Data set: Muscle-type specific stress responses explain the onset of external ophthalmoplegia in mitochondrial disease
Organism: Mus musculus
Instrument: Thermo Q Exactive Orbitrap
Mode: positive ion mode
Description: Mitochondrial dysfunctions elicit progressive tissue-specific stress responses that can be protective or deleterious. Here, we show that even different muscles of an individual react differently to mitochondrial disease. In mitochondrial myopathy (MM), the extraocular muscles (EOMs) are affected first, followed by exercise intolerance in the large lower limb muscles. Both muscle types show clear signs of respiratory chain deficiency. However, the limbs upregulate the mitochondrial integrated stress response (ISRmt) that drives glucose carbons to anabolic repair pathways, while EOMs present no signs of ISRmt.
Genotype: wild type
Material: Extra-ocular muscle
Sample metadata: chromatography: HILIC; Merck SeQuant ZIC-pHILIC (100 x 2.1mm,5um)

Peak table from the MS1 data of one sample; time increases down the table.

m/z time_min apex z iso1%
254.139 10.24 1.4e5 - -
260.161 10.24 1.1e5 - -
56.050 10.26 6.4e5 - -
327.008 10.26 4.1e5 - -
95.060 10.26 3.0e5 - -
171.065 10.26 2.0e5 - -
203.223 10.26 1.4e5 - -
194.085 10.28 2.3e6 1 9
241.139 10.28 1.5e6 - -
120.069 10.28 6.7e5 - -
212.085 10.28 3.6e5 - -
118.082 10.28 2.4e5 - -
206.102 10.28 2.0e5 - -
157.170 10.28 1.7e5 - -
358.197 10.28 1.5e5 - -
120.102 10.28 1.3e5 - -
491.159 10.28 1.3e5 - -
149.100 10.28 9.5e4 - -
205.118 10.30 1.3e6 1 13
122.070 10.30 4.9e5 - -
366.144 10.30 4.5e5 - -
187.108 10.30 4.3e5 - -
106.086 10.30 3.6e5 - -
84.044 10.30 2.8e5 - -
331.153 10.30 2.6e5 - -
188.103 10.30 2.6e5 - -
213.094 10.30 2.3e5 - -
388.230 10.30 2.2e5 - -
163.071 10.30 2.2e5 - -
371.097 10.30 1.9e5 - -
246.181 10.30 1.6e5 - -
219.109 10.30 1.2e5 - -
218.211 10.30 1.2e5 - -
202.107 10.30 1.1e5 - -
212.111 10.30 1.1e5 - -
158.118 10.30 9.5e4 - -
86.060 10.32 6.6e5 - -
159.076 10.32 3.3e5 - -
212.087 10.32 2.6e5 - -
128.071 10.32 1.7e5 - -
